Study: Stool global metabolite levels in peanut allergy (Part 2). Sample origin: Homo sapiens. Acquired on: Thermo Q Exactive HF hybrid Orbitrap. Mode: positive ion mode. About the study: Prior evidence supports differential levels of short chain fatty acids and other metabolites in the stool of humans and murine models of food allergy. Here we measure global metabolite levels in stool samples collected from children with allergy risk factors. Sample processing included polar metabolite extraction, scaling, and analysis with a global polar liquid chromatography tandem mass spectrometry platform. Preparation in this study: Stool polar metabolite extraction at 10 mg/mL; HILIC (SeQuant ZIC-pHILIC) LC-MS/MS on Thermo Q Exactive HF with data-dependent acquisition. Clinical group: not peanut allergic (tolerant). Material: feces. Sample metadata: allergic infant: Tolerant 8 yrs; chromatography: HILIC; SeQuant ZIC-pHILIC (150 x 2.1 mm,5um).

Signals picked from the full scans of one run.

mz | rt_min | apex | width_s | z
272.1351 | 10.05 | 2.5e5 | 21 | -
358.1222 | 10.05 | 2.5e5 | 16 | -
167.0514 | 10.05 | 2.4e5 | 18 | -
282.1167 | 10.05 | 2.3e5 | 31 | -
339.1209 | 10.05 | 1.7e5 | 8 | -
346.2062 | 10.05 | 1.6e5 | 10 | -
180.0773 | 10.05 | 1.6e5 | 7 | -
418.1943 | 10.05 | 1.5e5 | 9 | -
233.1143 | 10.05 | 1.5e5 | 24 | -
176.6029 | 10.05 | 1.5e5 | 17 | -
492.1709 | 10.05 | 1.4e5 | 16 | -
358.1258 | 10.08 | 3.2e5 | 16 | -
147.0766 | 10.08 | 3.0e5 | 14 | -
124.0393 | 10.08 | 2.3e5 | 8 | -
147.0226 | 10.08 | 2.2e5 | 15 | -
308.1322 | 10.08 | 2.0e5 | 15 | -
97.0290 | 10.08 | 1.9e5 | 21 | -
171.1496 | 10.08 | 1.8e5 | 48 | -
277.1378 | 10.08 | 1.7e5 | 19 | -
261.1457 | 10.08 | 1.5e5 | 22 | -
217.1556 | 10.11 | 5.7e5 | 25 | -
160.0975 | 10.11 | 5.6e5 | 6 | -
233.1120 | 10.11 | 2.5e5 | 12 | -
348.1456 | 10.11 | 2.3e5 | 12 | -
257.0835 | 10.11 | 2.1e5 | 12 | -
190.1196 | 10.11 | 2.0e5 | 12 | -
224.0906 | 10.11 | 1.9e5 | 30 | -
291.1564 | 10.11 | 1.9e5 | 19 | -
267.1324 | 10.11 | 1.7e5 | 20 | -
339.1167 | 10.11 | 1.6e5 | 15 | -
206.1380 | 10.11 | 1.6e5 | 8 | -
206.1022 | 10.13 | 7.0e5 | 30 | -
351.1378 | 10.13 | 5.6e5 | 15 | 1
351.1414 | 10.13 | 5.5e5 | 13 | 1
248.1253 | 10.13 | 4.9e5 | 13 | -
248.1228 | 10.13 | 4.9e5 | 12 | -
124.0400 | 10.13 | 4.0e5 | 11 | -
194.1028 | 10.13 | 3.8e5 | 15 | -
158.0930 | 10.13 | 3.3e5 | 12 | -
85.0291 | 10.13 | 3.1e5 | 22 | -
145.0503 | 10.13 | 2.1e5 | 18 | -
219.0965 | 10.13 | 1.8e5 | 16 | -
196.0584 | 10.13 | 1.8e5 | 14 | -
127.0393 | 10.13 | 1.8e5 | 21 | -
328.1246 | 10.13 | 1.5e5 | 18 | -
282.1198 | 10.16 | 2.0e5 | 28 | -
267.1352 | 10.16 | 1.4e5 | 24 | -
247.1108 | 10.18 | 8.3e5 | 15 | -
224.0928 | 10.18 | 2.2e5 | 29 | -
219.0987 | 10.18 | 2.1e5 | 15 | -
163.1334 | 10.18 | 1.9e5 | 18 | -
206.1396 | 10.18 | 1.6e5 | 10 | -
332.1945 | 10.20 | 3.8e5 | 12 | -
205.0895 | 10.20 | 2.7e5 | 17 | -
319.1495 | 10.20 | 2.0e5 | 23 | -
274.0937 | 10.20 | 1.3e5 | 22 | -
104.0518 | 10.23 | 3.6e5 | 12 | -
332.1909 | 10.23 | 3.6e5 | 14 | -
143.0821 | 10.23 | 2.6e5 | 10 | -
307.1482 | 10.23 | 1.8e5 | 11 | -
226.0675 | 10.23 | 1.6e5 | 18 | -
231.0966 | 10.23 | 1.5e5 | 26 | -
104.0902 | 10.25 | 3.1e5 | 13 | -
145.1287 | 10.25 | 2.6e5 | 8 | -
194.1031 | 10.25 | 2.3e5 | 8 | -
244.0830 | 10.25 | 2.1e5 | 10 | -
319.1529 | 10.25 | 2.1e5 | 12 | -
145.0651 | 10.25 | 1.9e5 | 21 | -
307.1517 | 10.25 | 1.8e5 | 11 | -
215.1019 | 10.25 | 1.5e5 | 10 | -
340.1220 | 10.25 | 1.5e5 | 12 | -
214.0722 | 10.25 | 1.5e5 | 25 | -
130.0504 | 10.28 | 5.7e5 | 11 | -
192.1233 | 10.28 | 4.7e5 | 23 | -
226.0701 | 10.28 | 3.3e5 | 12 | -
166.0868 | 10.28 | 2.7e5 | 42 | -
315.1535 | 10.28 | 2.6e5 | 21 | -
130.1596 | 10.28 | 2.5e5 | 11 | -
135.0558 | 10.28 | 1.6e5 | 7 | -
190.1268 | 10.28 | 1.4e5 | 8 | -
216.0863 | 10.30 | 8.2e5 | 12 | -
356.1469 | 10.30 | 4.1e5 | 25 | -
215.1035 | 10.30 | 2.3e5 | 15 | -
272.1590 | 10.30 | 2.0e5 | 18 | -
104.0909 | 10.30 | 1.8e5 | 11 | -
308.1435 | 10.30 | 1.6e5 | 15 | -
297.1176 | 10.30 | 1.6e5 | 13 | -
315.1566 | 10.32 | 2.7e5 | 17 | -
145.0661 | 10.32 | 2.3e5 | 15 | -
231.1693 | 10.34 | 1.5e5 | 18 | -
167.0796 | 10.36 | 5.8e5 | 18 | -
80.0375 | 10.36 | 2.3e5 | 14 | -
156.5876 | 10.36 | 1.9e5 | 12 | -
123.0410 | 10.36 | 1.9e5 | 45 | -
290.1341 | 10.36 | 1.7e5 | 19 | -
146.0947 | 10.36 | 1.5e5 | 17 | -
167.0573 | 10.36 | 1.4e5 | 13 | -
247.1300 | 10.38 | 4.3e5 | 38 | 1
263.1977 | 10.38 | 4.1e5 | 31 | 1
356.1434 | 10.38 | 4.1e5 | 22 | 1
272.1620 | 10.38 | 1.9e5 | 16 | -
204.1234 | 10.38 | 1.5e5 | 7 | -
289.0496 | 10.38 | 1.4e5 | 14 | -
164.0923 | 10.40 | 5.6e5 | 19 | -
259.0995 | 10.40 | 5.5e5 | 18 | -
263.1954 | 10.40 | 4.0e5 | 35 | -
130.1597 | 10.40 | 3.1e5 | 15 | -
135.0559 | 10.40 | 2.1e5 | 10 | -
201.0874 | 10.40 | 2.1e5 | 12 | -
177.0880 | 10.40 | 1.9e5 | 15 | -
283.1388 | 10.40 | 1.6e5 | 16 | -
148.0609 | 10.43 | 5.8e5 | 12 | -
132.0660 | 10.43 | 3.0e5 | 13 | -
112.0400 | 10.43 | 2.5e5 | 9 | -
102.0557 | 10.43 | 2.3e5 | 10 | -
310.1116 | 10.43 | 1.8e5 | 16 | -
254.1248 | 10.43 | 1.5e5 | 17 | -
297.1442 | 10.43 | 1.5e5 | 16 | -
177.0875 | 10.43 | 1.4e5 | 12 | -
171.1133 | 10.45 | 5.0e5 | 16 | -
332.1322 | 10.45 | 2.3e5 | 35 | -
234.0984 | 10.45 | 2.0e5 | 53 | -
178.1076 | 10.45 | 1.9e5 | 18 | -
320.1436 | 10.45 | 1.9e5 | 25 | -
283.1417 | 10.45 | 1.6e5 | 15 | -
254.1226 | 10.45 | 1.6e5 | 35 | -
234.0783 | 10.45 | 1.4e5 | 36 | -
233.0636 | 10.48 | 6.3e5 | 15 | 1
130.0868 | 10.48 | 4.3e5 | 16 | -
310.1148 | 10.48 | 1.9e5 | 13 | -
163.0799 | 10.48 | 1.8e5 | 11 | -
204.1237 | 10.48 | 1.6e5 | 8 | -
200.0926 | 10.48 | 1.4e5 | 20 | -
235.1802 | 10.50 | 7.9e5 | 73 | -
228.1072 | 10.50 | 6.0e5 | 18 | 1
144.9829 | 10.50 | 3.1e5 | 23 | -
320.1469 | 10.50 | 1.8e5 | 26 | -
142.0741 | 10.50 | 1.7e5 | 9 | -
332.1357 | 10.50 | 1.6e5 | 39 | -
234.0760 | 10.50 | 1.4e5 | 33 | -
224.1121 | 10.52 | 3.5e5 | 12 | -
210.0967 | 10.52 | 2.4e5 | 11 | -
176.0493 | 10.52 | 1.8e5 | 16 | -
189.0763 | 10.52 | 1.3e5 | 17 | -
236.1118 | 10.54 | 2.4e5 | 31 | -
290.1439 | 10.56 | 5.5e5 | 6 | -
139.0184 | 10.56 | 3.4e5 | 30 | -
123.0408 | 10.56 | 1.9e5 | 22 | -
182.0817 | 10.56 | 1.9e5 | 11 | -
205.0696 | 10.56 | 1.5e5 | 15 | -
439.1404 | 10.56 | 1.4e5 | 24 | -
176.1284 | 10.58 | 6.9e5 | 11 | -
228.1086 | 10.58 | 4.8e5 | 19 | -
164.0674 | 10.58 | 2.7e5 | 26 | -
210.0980 | 10.58 | 2.7e5 | 18 | -
307.1880 | 10.58 | 2.3e5 | 44 | -
260.1618 | 10.58 | 2.2e5 | 15 | -
342.1642 | 10.58 | 2.0e5 | 21 | -
346.1992 | 10.58 | 1.9e5 | 18 | -
244.1306 | 10.58 | 1.7e5 | 21 | -
206.1029 | 10.61 | 6.6e5 | 24 | 1
246.1095 | 10.61 | 4.6e5 | 26 | -
105.0745 | 10.61 | 3.6e5 | 11 | -
86.0607 | 10.61 | 3.1e5 | 14 | -
213.0991 | 10.61 | 3.0e5 | 22 | -
186.0766 | 10.61 | 1.9e5 | 14 | -
342.1679 | 10.61 | 1.7e5 | 17 | -
207.1236 | 10.61 | 1.6e5 | 6 | -
205.1710 | 10.64 | 2.8e5 | 13 | -
346.1956 | 10.64 | 2.3e5 | 19 | -
260.1593 | 10.64 | 2.0e5 | 20 | -
252.1089 | 10.66 | 3.4e5 | 27 | -
258.1098 | 10.68 | 3.0e5 | 19 | -
213.0982 | 10.68 | 2.7e5 | 24 | -
173.0927 | 10.68 | 2.7e5 | 16 | -
205.0651 | 10.68 | 2.5e5 | 18 | -
270.0986 | 10.68 | 2.0e5 | 18 | -
150.0767 | 10.68 | 1.9e5 | 9 | -
206.1162 | 10.68 | 1.6e5 | 16 | -
254.0759 | 10.68 | 1.5e5 | 15 | -
204.1431 | 10.70 | 4.4e5 | 15 | -
228.0979 | 10.70 | 3.6e5 | 18 | -
218.6241 | 10.70 | 3.1e5 | 12 | -
258.1073 | 10.70 | 3.1e5 | 16 | -
252.1066 | 10.70 | 2.7e5 | 33 | -
169.0977 | 10.70 | 2.7e5 | 19 | -
436.2384 | 10.70 | 2.4e5 | 18 | -
307.1847 | 10.70 | 2.4e5 | 33 | 1
241.0890 | 10.70 | 2.2e5 | 15 | -
209.6186 | 10.70 | 2.0e5 | 13 | -
218.1146 | 10.70 | 1.4e5 | 14 | -
129.0666 | 10.70 | 1.4e5 | 18 | -
141.1026 | 10.70 | 1.4e5 | 14 | -
224.1133 | 10.73 | 8.4e5 | 18 | -
128.0711 | 10.73 | 5.6e5 | 15 | -
274.1860 | 10.73 | 3.3e5 | 19 | 1
277.1381 | 10.73 | 3.1e5 | 25 | 1
80.0630 | 10.73 | 2.4e5 | 40 | -
142.0868 | 10.73 | 2.2e5 | 15 | -
266.0705 | 10.73 | 2.0e5 | 18 | -
